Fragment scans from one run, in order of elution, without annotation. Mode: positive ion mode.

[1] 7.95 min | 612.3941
Peak m/z|rel. int.
612.393|1000
583.388|56
123.042|38
181.084|38
255.121|38
209.076|30
329.156|27
137.057|25
253.104|23
583.892|23

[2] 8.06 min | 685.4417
Peak m/z|rel. int.
685.439|1000
117.091|31
175.133|22
181.081|20
137.057|19
123.041|19
99.079|17
197.077|16
656.937|16
108.085|15

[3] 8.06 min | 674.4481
Peak m/z|rel. int.
123.041|1000
117.091|902
419.223|886
175.131|857
593.349|770
197.078|757
651.388|702
361.185|683
329.157|666
535.307|662

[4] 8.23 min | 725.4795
Peak m/z|rel. int.
117.091|1000
197.079|791
123.041|769
103.038|747
255.119|734
579.335|707
175.131|676
306.277|566
137.057|520
87.044|514

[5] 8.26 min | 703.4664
Peak m/z|rel. int.
117.090|1000
700.436|734
103.039|714
123.040|691
361.182|670
147.064|654
535.306|651
175.133|641
651.384|587
181.083|575

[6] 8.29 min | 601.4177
Peak m/z|rel. int.
447.290|1000
123.040|841
505.333|718
209.076|678
329.157|660
117.090|648
389.249|614
137.055|502
237.108|491
255.119|438

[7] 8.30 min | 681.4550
Peak m/z|rel. int.
123.041|1000
137.056|993
175.132|837
679.431|649
157.124|640
665.408|633
375.200|629
209.081|594
197.078|584
181.083|557

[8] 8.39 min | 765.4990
Peak m/z|rel. int.
765.493|1000
117.090|52
175.132|48
233.173|26
108.086|20
123.042|18
157.120|18
115.075|17
447.291|16
736.494|15

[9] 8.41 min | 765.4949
Peak m/z|rel. int.
765.491|1000
117.090|59
175.131|29
123.040|21
447.290|20
186.121|19
197.076|17
195.096|16
181.083|16
115.075|16

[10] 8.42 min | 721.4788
Peak m/z|rel. int.
117.090|1000
175.132|738
108.084|660
375.197|487
157.121|455
233.172|451
87.044|435
186.122|374
103.038|367
403.191|343

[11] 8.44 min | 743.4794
Peak m/z|rel. int.
743.477|1000
117.090|61
123.040|33
197.077|31
714.474|27
175.133|27
233.174|25
447.289|21
714.980|21
195.096|20

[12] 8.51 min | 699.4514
Peak m/z|rel. int.
699.451|1000
670.450|39
175.131|30
670.949|26
117.090|22
389.252|21
137.056|19
181.082|17
209.078|17
115.074|15

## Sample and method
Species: Mus musculus
Instrument: maXis
Preparation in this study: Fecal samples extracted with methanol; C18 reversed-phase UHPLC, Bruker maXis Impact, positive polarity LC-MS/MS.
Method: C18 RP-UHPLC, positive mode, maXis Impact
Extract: methanol
Material: feces
Data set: SEED Mouse Fecal
Accession: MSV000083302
